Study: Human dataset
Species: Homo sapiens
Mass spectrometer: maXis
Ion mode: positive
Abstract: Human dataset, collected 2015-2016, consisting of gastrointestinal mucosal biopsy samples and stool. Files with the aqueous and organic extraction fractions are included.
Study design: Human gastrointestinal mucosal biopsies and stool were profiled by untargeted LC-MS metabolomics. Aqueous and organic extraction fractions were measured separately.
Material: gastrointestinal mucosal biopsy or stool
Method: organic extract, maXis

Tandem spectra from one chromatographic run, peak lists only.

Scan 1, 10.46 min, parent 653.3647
159.0919 | 4 / 161.0406 | 3 / 184.0808 | 8 / 225.0763 | 4 / 227.0973 | 4 / 255.0940 | 6 / 280.1363 | 5 / 281.1432 | 3 / 282.1437 | 3 / 282.2915 | 6 / 293.1400 | 4 / 311.1577 | 6 / 312.1552 | 4 / 335.1967 | 4 / 337.2078 | 9 / 338.2161 | 3 / 353.1990 | 6 / 367.2201 | 9 / 368.2258 | 6 / 385.2251 | 3 / 391.1246 | 4 / 447.1882 | 11 / 448.1859 | 4 / 541.2341 | 4 / 597.3035 | 10 / 598.3071 | 8 / 621.3271 | 5 / 653.3644 | 100

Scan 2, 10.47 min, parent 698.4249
123.0486 | 7 / 171.1438 | 11 / 181.0360 | 7 / 184.0832 | 17 / 215.1537 | 8 / 227.2119 | 11 / 252.2800 | 8 / 274.1015 | 8 / 293.1849 | 9 / 293.2301 | 7 / 313.2918 | 11 / 315.1446 | 10 / 319.2091 | 7 / 335.1863 | 8 / 337.2185 | 16 / 367.1811 | 7 / 367.2201 | 13 / 371.2084 | 10 / 377.2365 | 8 / 417.1718 | 12 / 427.3330 | 9 / 452.0826 | 7 / 507.3927 | 12 / 623.3498 | 8 / 653.3622 | 100 / 654.3696 | 39 / 654.8462 | 7 / 655.3677 | 10

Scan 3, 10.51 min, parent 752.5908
107.0892 | 10 / 109.1076 | 15 / 117.0804 | 13 / 119.0923 | 12 / 121.1084 | 10 / 135.1254 | 12 / 147.1273 | 13 / 184.0831 | 100 / 185.0876 | 31 / 203.1861 | 11 / 264.2837 | 13 / 269.2428 | 16 / 294.3294 | 25 / 307.3163 | 26 / 308.3184 | 10 / 361.2913 | 78 / 362.2947 | 21 / 363.3050 | 68 / 364.2751 | 20 / 364.3126 | 10 / 391.3424 | 10 / 392.3129 | 43 / 393.3271 | 10 / 466.3499 | 10 / 577.5461 | 15 / 578.5439 | 13 / 611.5641 | 15 / 613.5798 | 23

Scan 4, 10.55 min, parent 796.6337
109.1069 | 3 / 125.0075 | 4 / 146.9887 | 8 / 166.0706 | 3 / 184.0824 | 100 / 185.0833 | 10 / 478.3481 | 2 / 603.5554 | 3 / 604.5593 | 2 / 613.5346 | 2 / 625.5405 | 5 / 655.5861 | 14 / 656.5931 | 7 / 657.6076 | 2 / 749.5338 | 6 / 786.6274 | 4 / 787.6313 | 3 / 794.6446 | 3

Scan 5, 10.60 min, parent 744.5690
95.0888 | 6 / 97.8947 | 3 / 109.1029 | 4 / 123.0485 | 3 / 123.1168 | 6 / 138.0649 | 3 / 163.0205 | 4 / 165.0980 | 3 / 172.9747 | 3 / 184.0755 | 100 / 185.0763 | 9 / 204.0863 | 5 / 265.2616 | 4 / 308.2975 | 4 / 341.2999 | 3 / 341.3616 | 3 / 438.3465 | 3 / 525.7302 | 3 / 537.5291 | 3 / 603.5372 | 34 / 604.5419 | 10 / 604.6445 | 3 / 605.5539 | 11 / 605.6230 | 3 / 606.5568 | 7 / 683.5062 | 3 / 684.4989 | 5 / 742.5762 | 6

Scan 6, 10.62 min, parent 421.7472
102.0879 | 38 / 124.9975 | 96 / 144.9863 | 40 / 153.0121 | 45 / 156.9758 | 62 / 158.9913 | 46 / 163.0095 | 96 / 166.0563 | 41 / 170.9882 | 83 / 172.9870 | 39 / 174.9828 | 75 / 178.1553 | 39 / 181.0174 | 61 / 181.0467 | 63 / 184.0672 | 83 / 184.9803 | 85 / 186.9983 | 42 / 188.9983 | 94 / 190.9948 | 59 / 192.9967 | 42 / 199.0004 | 53 / 199.0194 | 100 / 239.0452 | 50 / 239.9859 | 37 / 240.0911 | 47 / 256.0185 | 45 / 333.1212 | 40 / 341.1839 | 42

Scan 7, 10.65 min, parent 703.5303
52.8941 | 3 / 64.0915 | 3 / 95.0793 | 3 / 135.1132 | 3 / 143.0617 | 3 / 149.1255 | 5 / 152.1555 | 3 / 153.0837 | 3 / 184.0644 | 100 / 184.1266 | 3 / 185.0678 | 10 / 243.1586 | 3 / 247.2235 | 3 / 267.2796 | 3 / 282.2579 | 3 / 292.2807 | 3 / 308.2810 | 3 / 313.2603 | 10 / 331.1342 | 3 / 339.2752 | 22 / 340.2702 | 7 / 398.7558 | 3 / 563.5010 | 8 / 564.5146 | 4 / 659.2562 | 23 / 660.2621 | 13 / 661.2595 | 6 / 677.2875 | 3

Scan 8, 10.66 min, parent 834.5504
120.8943 | 6 / 121.9456 | 6 / 137.0935 | 6 / 146.9761 | 31 / 148.9823 | 6 / 163.0108 | 7 / 163.1326 | 6 / 184.0648 | 100 / 185.0701 | 13 / 207.9906 | 8 / 251.0607 | 7 / 265.2556 | 6 / 305.9645 | 6 / 383.0055 | 7 / 502.2962 | 6 / 503.3069 | 6 / 603.5070 | 6 / 629.5121 | 10 / 643.5200 | 6 / 649.4751 | 21 / 651.4908 | 37 / 652.5003 | 13 / 747.4586 | 8 / 773.4611 | 23 / 775.4973 | 10 / 776.4562 | 6 / 832.5432 | 13 / 834.5484 | 17

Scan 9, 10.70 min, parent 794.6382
125.0050 | 2 / 151.1549 | 2 / 184.0837 | 100 / 185.0870 | 12 / 195.0118 | 3 / 339.3064 | 3 / 341.3272 | 2 / 355.3213 | 2 / 604.5717 | 2 / 605.5757 | 4 / 606.5797 | 15 / 607.5852 | 3 / 614.5392 | 2 / 655.5983 | 8 / 656.6024 | 7 / 794.6390 | 2

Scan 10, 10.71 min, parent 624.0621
331.9703 | 3 / 393.9901 | 4 / 413.9946 | 3 / 456.0060 | 4 / 476.0179 | 5 / 478.0138 | 7 / 479.0020 | 2 / 540.0321 | 15 / 541.0323 | 3 / 558.0436 | 4 / 622.0591 | 100 / 624.0622 | 3

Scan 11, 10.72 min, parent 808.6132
125.0066 | 4 / 146.9895 | 36 / 147.9936 | 3 / 184.0827 | 100 / 185.0860 | 4 / 263.2469 | 2 / 465.2598 | 3 / 603.5582 | 16 / 604.5616 | 4 / 625.5407 | 22 / 626.5451 | 10 / 627.5520 | 3 / 749.5376 | 19 / 750.5424 | 12 / 751.5424 | 3 / 808.6125 | 27

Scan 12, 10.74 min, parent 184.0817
98.9703 | 5 / 99.9742 | 10 / 100.9624 | 11 / 112.0890 | 10 / 116.9787 | 100 / 123.0836 | 17 / 126.9736 | 26 / 127.9832 | 10 / 128.9701 | 17 / 132.0768 | 12 / 166.0322 | 16 / 172.1191 | 15

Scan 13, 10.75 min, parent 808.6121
146.9882 | 49 / 184.0816 | 100 / 185.0830 | 4 / 465.2556 | 3 / 603.5567 | 14 / 604.5613 | 7 / 605.5646 | 2 / 625.5393 | 33 / 626.5424 | 11 / 627.5493 | 4 / 749.5350 | 28 / 750.5385 | 12 / 751.5421 | 3 / 808.6133 | 34

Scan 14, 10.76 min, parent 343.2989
93.0731 | 6 / 95.0899 | 6 / 120.0609 | 5 / 125.0051 | 18 / 138.0737 | 6 / 149.8439 | 8 / 154.8094 | 5 / 166.0691 | 5 / 170.1967 | 8 / 176.0026 | 5 / 180.0633 | 7 / 181.1613 | 6 / 184.0823 | 98 / 185.0850 | 17 / 186.0865 | 6 / 187.0300 | 5 / 188.1108 | 5 / 200.9796 | 5 / 231.9190 | 7 / 233.2226 | 5 / 236.0238 | 6 / 237.1031 | 7 / 256.2741 | 10 / 263.1246 | 8 / 264.2803 | 100 / 265.2831 | 26 / 301.1518 | 5 / 321.9220 | 6

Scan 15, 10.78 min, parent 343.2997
95.0920 | 4 / 105.8985 | 3 / 124.1174 | 4 / 125.0041 | 24 / 131.1072 | 5 / 136.1161 | 5 / 147.1211 | 3 / 152.8025 | 3 / 159.1780 | 4 / 161.1350 | 4 / 161.9855 | 4 / 166.0719 | 4 / 171.1263 | 3 / 183.9921 | 4 / 184.0813 | 100 / 185.0797 | 7 / 199.1434 | 3 / 212.8620 | 3 / 223.1754 | 3 / 229.2113 | 3 / 239.1151 | 3 / 256.2789 | 3 / 257.2790 | 5 / 264.2786 | 56 / 265.2840 | 22 / 266.2776 | 4 / 267.0210 | 3 / 285.1820 | 3

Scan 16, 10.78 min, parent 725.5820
146.9889 | 25 / 147.0168 | 3 / 184.0822 | 24 / 185.0840 | 6 / 186.0858 | 7 / 264.2841 | 3 / 280.2719 | 5 / 298.2425 | 3 / 307.3117 | 5 / 337.2841 | 9 / 339.3063 | 5 / 361.2877 | 3 / 365.3262 | 3 / 502.5200 | 7 / 503.5226 | 3 / 520.5288 | 13 / 542.3440 | 3 / 542.5104 | 100 / 542.5995 | 4 / 543.5144 | 52 / 544.5186 | 8 / 545.5197 | 3 / 652.1743 | 3 / 666.5085 | 70 / 667.5118 | 29 / 668.5173 | 10 / 669.5089 | 4 / 725.5856 | 54

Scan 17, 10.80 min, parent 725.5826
97.1164 | 2 / 107.0986 | 3 / 121.1055 | 3 / 146.9884 | 30 / 184.0811 | 32 / 185.0826 | 7 / 186.0849 | 2 / 206.0668 | 3 / 280.2723 | 3 / 337.2881 | 11 / 339.3495 | 3 / 390.2958 | 5 / 392.3049 | 5 / 502.5212 | 5 / 521.5280 | 3 / 542.5099 | 100 / 543.5143 | 33 / 543.9275 | 2 / 544.5128 | 4 / 545.5188 | 4 / 588.5436 | 3 / 626.4465 | 3 / 666.5074 | 73 / 666.6133 | 3 / 667.5114 | 25 / 668.5153 | 8 / 669.5016 | 2 / 725.5820 | 46

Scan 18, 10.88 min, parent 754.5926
105.0755 | 2 / 109.1046 | 4 / 119.0909 | 4 / 125.0054 | 3 / 149.1384 | 4 / 163.1211 | 3 / 171.1220 | 3 / 184.0804 | 100 / 203.1860 | 4 / 204.0937 | 3 / 288.2440 | 2 / 294.3251 | 6 / 307.3096 | 5 / 330.2852 | 2 / 361.2845 | 32 / 362.2898 | 3 / 363.3012 | 26 / 364.3033 | 9 / 389.3173 | 5 / 392.3052 | 8 / 393.2992 | 3 / 542.5035 | 3 / 551.5172 | 3 / 611.5493 | 3 / 613.5660 | 5 / 614.5782 | 3 / 666.5114 | 3 / 725.5737 | 2

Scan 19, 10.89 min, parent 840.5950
109.1063 | 15 / 110.1099 | 7 / 111.1260 | 7 / 117.0752 | 7 / 125.0092 | 7 / 125.1374 | 7 / 145.1095 | 7 / 163.1529 | 10 / 165.1302 | 7 / 184.0807 | 91 / 186.0813 | 11 / 203.1844 | 22 / 249.2644 | 7 / 267.2778 | 7 / 315.2883 | 7 / 337.2597 | 7 / 341.3104 | 14 / 390.3080 | 9 / 403.3264 | 7 / 577.5280 | 14 / 616.7390 | 7 / 631.5578 | 7 / 653.5654 | 17 / 655.5842 | 100 / 656.5906 | 61 / 657.5938 | 26 / 658.5906 | 9 / 836.6361 | 7

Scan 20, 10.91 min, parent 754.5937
105.0726 | 3 / 107.0894 | 7 / 119.0900 | 4 / 121.1068 | 3 / 125.0046 | 4 / 149.1339 | 3 / 168.0716 | 2 / 184.0802 | 100 / 185.0819 | 6 / 203.1866 | 4 / 294.3238 | 6 / 295.3291 | 3 / 307.3081 | 8 / 308.3134 | 3 / 361.2879 | 18 / 362.2881 | 8 / 363.3009 | 30 / 364.3053 | 7 / 389.3151 | 4 / 390.3206 | 2 / 392.3057 | 6 / 393.3120 | 4 / 466.3395 | 3 / 496.3687 | 3 / 542.5120 | 4 / 611.5611 | 5 / 613.5674 | 5 / 614.5770 | 5

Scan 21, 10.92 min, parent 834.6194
125.0034 | 5 / 146.9867 | 24 / 152.1561 | 4 / 184.0798 | 100 / 185.0855 | 5 / 271.0135 | 4 / 402.3183 | 3 / 465.2631 | 6 / 468.2805 | 4 / 473.1540 | 4 / 502.3449 | 3 / 539.2708 | 4 / 563.7545 | 3 / 579.5619 | 4 / 625.5281 | 3 / 629.5659 | 4 / 649.5316 | 6 / 650.5433 | 4 / 650.6193 | 3 / 651.5500 | 18 / 652.5590 | 5 / 653.5570 | 4 / 773.5229 | 4 / 774.5268 | 5 / 775.5489 | 11 / 776.5441 | 5 / 832.5892 | 6 / 834.6206 | 20

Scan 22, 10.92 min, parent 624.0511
351.9725 | 3 / 393.9834 | 5 / 413.9897 | 3 / 415.9861 | 2 / 455.9999 | 3 / 476.0076 | 5 / 478.0037 | 6 / 540.0225 | 14 / 541.0247 | 4 / 558.0356 | 7 / 622.0493 | 100 / 624.0513 | 4

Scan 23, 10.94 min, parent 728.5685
109.1079 | 20 / 146.9883 | 28 / 184.0763 | 71 / 190.9278 | 15 / 252.0204 | 17 / 307.3033 | 27 / 337.2805 | 100 / 338.2794 | 25 / 339.2952 | 44 / 340.3009 | 14 / 392.3021 | 41 / 395.3289 | 15 / 466.3280 | 17 / 502.4941 | 26 / 528.5142 | 15 / 542.4984 | 63 / 543.5023 | 40 / 544.4980 | 21 / 571.8970 | 14 / 587.5367 | 14 / 589.5690 | 16 / 590.5560 | 16 / 666.5027 | 61 / 667.4916 | 31 / 668.4933 | 13 / 725.5610 | 23 / 726.5641 | 25 / 728.5688 | 17

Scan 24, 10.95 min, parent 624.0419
289.9490 | 3 / 331.9573 | 2 / 393.9753 | 3 / 413.9803 | 3 / 415.9775 | 3 / 455.9953 | 4 / 475.9996 | 4 / 477.9953 | 8 / 540.0146 | 18 / 541.0159 | 2 / 558.0248 | 4 / 622.0390 | 100 / 624.0413 | 4

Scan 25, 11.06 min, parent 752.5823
105.0768 | 12 / 109.1059 | 8 / 121.1082 | 9 / 126.0609 | 9 / 129.0677 | 12 / 138.0622 | 27 / 157.1086 | 8 / 184.0803 | 100 / 185.0839 | 13 / 203.1887 | 12 / 245.2308 | 8 / 252.2816 | 12 / 264.2806 | 11 / 269.2376 | 11 / 294.3277 | 18 / 307.3081 | 22 / 361.2877 | 67 / 362.2892 | 21 / 363.3036 | 67 / 364.3048 | 17 / 365.2992 | 9 / 389.3158 | 21 / 390.3186 | 8 / 392.3050 | 33 / 393.3079 | 9 / 605.5754 | 8 / 613.5776 | 14 / 630.6321 | 10

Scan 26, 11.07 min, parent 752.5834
97.0705 | 11 / 117.0775 | 9 / 123.1240 | 14 / 131.0907 | 10 / 133.1068 | 18 / 138.0626 | 11 / 168.0680 | 10 / 184.0809 | 100 / 185.0818 | 28 / 186.0850 | 12 / 203.1887 | 13 / 204.0925 | 12 / 264.2760 | 14 / 294.3313 | 15 / 307.3096 | 18 / 332.3108 | 10 / 339.2968 | 10 / 361.2845 | 50 / 362.2880 | 22 / 363.3003 | 76 / 364.3069 | 11 / 389.3195 | 25 / 392.3041 | 27 / 467.3351 | 9 / 577.5255 | 11 / 611.5541 | 13 / 613.5698 | 25 / 614.5831 | 10

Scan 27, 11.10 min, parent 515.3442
95.0932 | 6 / 147.1252 | 21 / 179.0287 | 5 / 191.0520 | 6 / 197.0452 | 15 / 249.0262 | 6 / 249.1893 | 6 / 261.1694 | 6 / 281.1064 | 5 / 291.0894 | 30 / 292.0949 | 12 / 293.0931 | 9 / 301.3073 | 7 / 327.2454 | 6 / 329.1462 | 7 / 347.1523 | 60 / 347.2517 | 6 / 348.1569 | 12 / 349.1602 | 9 / 374.7846 | 6 / 402.9966 | 6 / 403.2156 | 100 / 404.2215 | 21 / 441.2696 | 8 / 459.2791 | 17 / 459.3760 | 10 / 460.2832 | 17 / 461.2869 | 5

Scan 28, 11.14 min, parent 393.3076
104.1111 | 11 / 149.0291 | 100 / 150.0364 | 12 / 151.0296 | 11 / 153.0074 | 13 / 153.0271 | 14 / 153.9975 | 14 / 156.9929 | 11 / 162.9959 | 17 / 171.0009 | 20 / 173.0192 | 13 / 184.0805 | 57 / 184.9922 | 22 / 185.0179 | 13 / 190.0495 | 11 / 191.1186 | 11 / 195.0364 | 12 / 199.0320 | 24 / 215.0697 | 15 / 236.2931 | 14 / 262.2620 | 39 / 262.3001 | 13 / 264.2755 | 36 / 278.8037 | 11 / 309.1439 | 13 / 330.8315 | 12 / 372.3200 | 13 / 373.3141 | 11

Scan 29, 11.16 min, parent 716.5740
93.0749 | 4 / 125.0041 | 7 / 144.8891 | 3 / 184.0777 | 100 / 185.0826 | 4 / 219.1807 | 3 / 247.2484 | 5 / 252.2717 | 16 / 264.2736 | 83 / 265.2770 | 13 / 266.2606 | 3 / 266.2862 | 4 / 282.2835 | 9 / 283.2882 | 3 / 339.2945 | 8 / 378.2748 | 4 / 444.3350 | 3 / 506.4987 | 4 / 507.5031 | 4 / 518.5009 | 14 / 519.5015 | 9 / 520.5172 | 9 / 536.5100 | 10 / 573.5188 | 4 / 575.5063 | 3 / 578.5195 | 3 / 579.5402 | 4 / 698.5720 | 6

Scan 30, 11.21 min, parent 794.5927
95.0870 | 2 / 135.1171 | 2 / 146.9813 | 6 / 149.1299 | 4 / 165.1617 | 3 / 184.0724 | 100 / 185.0774 | 6 / 248.2471 | 2 / 260.0476 | 2 / 266.2546 | 3 / 288.8926 | 2 / 339.2885 | 5 / 341.3014 | 5 / 342.3065 | 4 / 352.2815 | 3 / 353.2834 | 2 / 421.2660 | 2 / 591.5325 | 4 / 605.5424 | 20 / 606.5469 | 50 / 606.6564 | 3 / 607.5476 | 17 / 608.5501 | 4 / 613.5120 | 3 / 655.5615 | 9 / 656.5632 | 3 / 737.4954 | 4 / 794.5906 | 6

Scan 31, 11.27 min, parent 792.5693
95.0875 | 2 / 109.1033 | 4 / 111.1185 | 4 / 123.1189 | 4 / 125.0011 | 2 / 135.1202 | 3 / 155.0130 | 3 / 163.1524 | 2 / 184.0757 | 52 / 185.0787 | 9 / 186.0799 | 7 / 247.2426 | 3 / 265.2548 | 8 / 267.2691 | 7 / 339.2910 | 10 / 340.2952 | 2 / 341.3086 | 8 / 342.3140 | 3 / 352.2879 | 8 / 353.2914 | 2 / 354.2990 | 2 / 421.2720 | 3 / 604.5432 | 2 / 605.5532 | 100 / 606.5568 | 48 / 607.5591 | 17 / 655.5681 | 3

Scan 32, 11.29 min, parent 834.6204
137.1357 | 5 / 138.0604 | 5 / 146.9873 | 47 / 152.0632 | 5 / 163.1228 | 5 / 177.1735 | 7 / 184.0793 | 100 / 185.0838 | 17 / 222.0951 | 7 / 469.2639 | 7 / 491.2695 | 8 / 495.3148 | 5 / 562.3510 | 6 / 576.5193 | 6 / 620.0287 | 5 / 629.5612 | 9 / 630.5992 | 7 / 649.5392 | 8 / 651.5472 | 43 / 651.6500 | 6 / 652.5509 | 19 / 653.5591 | 11 / 663.0560 | 5 / 775.5400 | 28 / 776.5481 | 15 / 777.5511 | 6 / 832.6071 | 6 / 834.6191 | 46

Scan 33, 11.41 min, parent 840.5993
97.1299 | 8 / 104.0611 | 6 / 105.0795 | 6 / 123.1281 | 7 / 137.1007 | 7 / 146.9890 | 12 / 147.9125 | 7 / 184.0806 | 100 / 184.1181 | 8 / 185.0844 | 8 / 186.0802 | 8 / 262.0572 | 10 / 264.9355 | 7 / 267.2804 | 8 / 340.0482 | 6 / 341.3141 | 6 / 342.3166 | 7 / 389.3114 | 8 / 429.1719 | 6 / 482.2657 | 7 / 509.4193 | 7 / 551.3688 | 7 / 653.5554 | 27 / 653.5881 | 7 / 655.5884 | 57 / 656.5894 | 30 / 657.5871 | 12 / 837.6365 | 9

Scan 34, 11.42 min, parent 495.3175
104.1099 | 8 / 107.0552 | 8 / 109.1073 | 9 / 123.0829 | 8 / 123.1182 | 7 / 135.0095 | 8 / 135.1181 | 8 / 137.0986 | 9 / 142.9887 | 7 / 147.0196 | 8 / 151.0797 | 7 / 151.1199 | 8 / 167.0266 | 9 / 184.0755 | 13 / 197.0809 | 12 / 209.0132 | 7 / 214.0524 | 7 / 235.0683 | 7 / 251.1615 | 7 / 257.8814 | 8 / 289.2544 | 8 / 323.1849 | 11 / 327.2249 | 7 / 358.0818 | 9 / 361.2072 | 8 / 391.7798 | 7 / 411.1232 | 8 / 495.3191 | 100

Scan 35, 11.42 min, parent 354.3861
67.0199 | 4 / 91.0606 | 4 / 95.0870 | 4 / 98.9890 | 5 / 102.0995 | 9 / 104.1140 | 5 / 109.0907 | 5 / 124.1216 | 4 / 125.0041 | 13 / 126.0134 | 4 / 135.1066 | 4 / 142.0063 | 4 / 148.0862 | 4 / 172.1868 | 4 / 184.0815 | 58 / 184.9907 | 4 / 185.0824 | 4 / 191.1515 | 4 / 193.1630 | 4 / 213.9448 | 5 / 264.2774 | 13 / 265.2935 | 5 / 284.3048 | 33 / 285.3044 | 11 / 287.0206 | 4 / 329.2525 | 4 / 344.3101 | 5 / 354.3856 | 100

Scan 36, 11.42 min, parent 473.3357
96.0945 | 12 / 116.0584 | 12 / 147.1136 | 13 / 155.9984 | 11 / 167.0445 | 12 / 173.0434 | 11 / 203.9943 | 16 / 207.0578 | 12 / 217.1404 | 12 / 230.9416 | 12 / 247.2484 | 12 / 249.0779 | 61 / 250.0771 | 29 / 261.1124 | 15 / 274.2013 | 12 / 305.1440 | 88 / 306.1416 | 26 / 340.2100 | 15 / 340.3750 | 12 / 341.3219 | 13 / 361.2055 | 100 / 362.2075 | 39 / 377.0366 | 13 / 389.0226 | 13 / 417.2689 | 39 / 419.2849 | 14 / 427.2351 | 12 / 473.3300 | 20

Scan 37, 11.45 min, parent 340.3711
91.0589 | 6 / 96.0927 | 6 / 100.0851 | 6 / 102.0954 | 13 / 107.0945 | 6 / 108.0904 | 5 / 130.1326 | 5 / 139.1144 | 5 / 144.1441 | 4 / 145.0022 | 4 / 155.0517 | 5 / 163.1498 | 5 / 170.0150 | 5 / 184.0749 | 6 / 184.1700 | 4 / 200.2107 | 5 / 211.1488 | 4 / 228.2432 | 4 / 241.1944 | 4 / 247.2520 | 6 / 264.2811 | 4 / 276.8447 | 5 / 284.3049 | 5 / 295.1810 | 4 / 322.1927 | 5 / 337.8753 | 6 / 338.3632 | 8 / 340.3708 | 100

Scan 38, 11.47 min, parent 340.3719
102.0974 | 6 / 104.0999 | 4 / 115.0990 | 4 / 128.1154 | 6 / 133.1109 | 4 / 144.1451 | 4 / 158.1586 | 4 / 165.1337 | 3 / 176.9610 | 6 / 184.0848 | 5 / 185.0316 | 4 / 187.1005 | 4 / 189.0114 | 4 / 191.0144 | 3 / 201.2105 | 4 / 206.8751 | 4 / 214.2371 | 6 / 215.9093 | 5 / 226.2236 | 4 / 238.1078 | 4 / 242.2483 | 7 / 251.0800 | 5 / 270.2823 | 4 / 279.2079 | 4 / 284.2998 | 11 / 300.1815 | 4 / 323.1246 | 5 / 340.3712 | 100

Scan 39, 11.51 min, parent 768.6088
120.9699 | 9 / 121.1075 | 8 / 146.9872 | 24 / 155.0194 | 10 / 164.0130 | 20 / 184.0814 | 100 / 185.0838 | 8 / 239.2501 | 13 / 264.2733 | 8 / 297.2232 | 7 / 341.3200 | 12 / 344.2886 | 8 / 441.2459 | 9 / 563.5553 | 18 / 580.5453 | 7 / 585.5479 | 12 / 586.5505 | 7 / 605.5628 | 10 / 627.5539 | 27 / 628.5504 | 11 / 629.5679 | 16 / 630.5735 | 9 / 631.5829 | 17 / 708.5302 | 8 / 709.5344 | 31 / 710.5433 | 22 / 766.5975 | 7 / 768.6103 | 26

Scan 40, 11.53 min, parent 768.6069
53.9654 | 7 / 120.9734 | 9 / 146.9891 | 22 / 164.0165 | 22 / 184.0818 | 100 / 185.0864 | 11 / 199.0117 | 8 / 203.1850 | 7 / 339.3021 | 7 / 341.3222 | 13 / 361.2915 | 11 / 504.3818 | 8 / 563.5638 | 8 / 564.5592 | 10 / 585.5485 | 13 / 605.5726 | 11 / 612.2195 | 7 / 624.5292 | 10 / 627.5577 | 22 / 628.5597 | 20 / 629.5739 | 10 / 630.5699 | 7 / 631.5880 | 15 / 709.5412 | 33 / 710.5398 | 23 / 711.5450 | 10 / 725.5285 | 7 / 768.6053 | 28

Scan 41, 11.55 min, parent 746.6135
184.0824 | 100 / 185.0846 | 6 / 265.2633 | 2 / 267.2790 | 2 / 339.3009 | 3 / 603.5572 | 3 / 605.5722 | 38 / 606.5756 | 13 / 607.5803 | 4

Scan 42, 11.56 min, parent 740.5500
105.0764 | 4 / 119.0910 | 10 / 123.1232 | 7 / 127.1185 | 4 / 135.0919 | 4 / 137.1385 | 6 / 146.9887 | 4 / 147.0200 | 4 / 147.1256 | 10 / 153.1405 | 4 / 154.1398 | 4 / 163.1532 | 6 / 175.1589 | 6 / 184.0831 | 32 / 263.2491 | 10 / 264.2540 | 5 / 306.2950 | 13 / 319.2829 | 6 / 337.2799 | 8 / 418.2570 | 4 / 535.4943 | 4 / 599.5248 | 100 / 600.5294 | 36 / 601.5306 | 9 / 603.5605 | 12 / 605.5693 | 4 / 683.5402 | 6 / 684.5191 | 5

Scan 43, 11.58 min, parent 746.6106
125.0060 | 2 / 184.0819 | 100 / 185.0850 | 7 / 265.2638 | 3 / 267.2787 | 3 / 308.3060 | 3 / 603.5568 | 4 / 605.5728 | 34 / 606.5754 | 13 / 607.5797 | 4

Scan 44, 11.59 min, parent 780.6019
125.0046 | 5 / 146.9883 | 15 / 184.0816 | 100 / 185.0842 | 5 / 186.0869 | 2 / 187.1577 | 2 / 294.3262 | 2 / 307.3115 | 3 / 387.3077 | 3 / 388.3016 | 2 / 389.3202 | 21 / 390.3232 | 8 / 392.3056 | 4 / 496.3702 | 2 / 595.4956 | 5 / 596.4967 | 3 / 597.5057 | 6 / 599.5242 | 3 / 637.5707 | 2 / 639.5962 | 3 / 719.4885 | 5 / 723.5161 | 2 / 778.5610 | 8

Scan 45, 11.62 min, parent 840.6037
52.9958 | 5 / 106.0561 | 5 / 113.0270 | 5 / 133.1071 | 7 / 146.9886 | 7 / 169.0678 | 5 / 181.0407 | 5 / 184.0817 | 100 / 185.0851 | 12 / 208.0033 | 6 / 209.0826 | 5 / 306.0013 | 6 / 342.3245 | 5 / 389.2587 | 5 / 389.3157 | 6 / 410.2379 | 5 / 577.5375 | 7 / 607.5900 | 5 / 652.5621 | 7 / 653.5701 | 11 / 654.5649 | 6 / 655.5181 | 5 / 655.5866 | 46 / 656.5916 | 28 / 657.6102 | 7 / 659.6122 | 5 / 783.5629 | 5 / 838.6592 | 12

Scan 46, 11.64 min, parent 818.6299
93.0788 | 4 / 95.0995 | 4 / 135.1240 | 5 / 146.9891 | 5 / 184.0826 | 100 / 185.0843 | 12 / 186.0867 | 7 / 187.0842 | 4 / 204.0600 | 4 / 353.3027 | 6 / 369.3456 | 4 / 476.1925 | 4 / 606.5831 | 6 / 613.5792 | 4 / 629.5817 | 5 / 631.5914 | 17 / 631.6879 | 4 / 632.5833 | 10 / 633.6064 | 6 / 635.5627 | 11 / 636.5585 | 4 / 757.5516 | 5 / 759.5543 | 17 / 760.5596 | 9 / 814.6569 | 4 / 815.6509 | 5 / 816.6152 | 9 / 818.6299 | 15

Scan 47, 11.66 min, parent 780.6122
104.1133 | 3 / 119.0920 | 3 / 121.1093 | 4 / 125.0052 | 3 / 135.1245 | 4 / 146.9879 | 25 / 163.1576 | 4 / 184.0818 | 100 / 185.0854 | 7 / 294.3285 | 3 / 307.3143 | 7 / 387.3040 | 5 / 388.3057 | 3 / 389.3204 | 44 / 390.3217 | 13 / 392.3069 | 11 / 573.5110 | 3 / 595.4946 | 5 / 596.4938 | 4 / 597.5103 | 4 / 599.5272 | 3 / 639.5920 | 6 / 719.4872 | 3 / 720.5004 | 3 / 721.5021 | 4 / 722.5089 | 3 / 723.5203 | 5 / 778.5618 | 6

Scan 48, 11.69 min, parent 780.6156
125.0050 | 3 / 135.1223 | 3 / 146.9886 | 12 / 184.0820 | 100 / 185.0852 | 6 / 186.0856 | 2 / 187.1626 | 3 / 204.0972 | 2 / 217.1698 | 3 / 307.3109 | 6 / 358.3267 | 3 / 387.3055 | 3 / 388.3037 | 2 / 389.3213 | 35 / 390.3269 | 9 / 391.3300 | 2 / 392.3060 | 8 / 393.3105 | 3 / 466.3504 | 3 / 575.5244 | 3 / 595.4908 | 5 / 596.4920 | 3 / 597.5035 | 4 / 599.5174 | 4 / 639.5923 | 3 / 640.5999 | 3 / 721.5044 | 4 / 778.5653 | 3

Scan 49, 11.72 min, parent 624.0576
393.9865 | 4 / 415.9891 | 3 / 456.0065 | 3 / 476.0116 | 3 / 478.0075 | 8 / 540.0251 | 14 / 558.0352 | 5 / 622.0528 | 100 / 624.0529 | 3

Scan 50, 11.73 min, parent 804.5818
125.0052 | 2 / 146.9892 | 20 / 184.0815 | 100 / 185.0847 | 6 / 385.2855 | 3 / 599.5267 | 4 / 621.5070 | 11 / 622.5124 | 5 / 623.5266 | 3 / 625.5371 | 4 / 745.5054 | 7 / 746.5065 | 6 / 749.5390 | 3 / 804.5844 | 9

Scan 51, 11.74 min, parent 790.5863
109.1060 | 2 / 149.1405 | 2 / 184.0815 | 100 / 185.0841 | 13 / 186.0845 | 3 / 247.2548 | 2 / 265.2638 | 4 / 267.2781 | 4 / 339.3031 | 3 / 341.3177 | 4 / 352.2975 | 6 / 353.2992 | 2 / 603.5536 | 3 / 604.5613 | 2 / 605.5705 | 63 / 606.5742 | 27 / 607.5771 | 5 / 608.5751 | 2 / 787.6260 | 5 / 788.6320 | 2
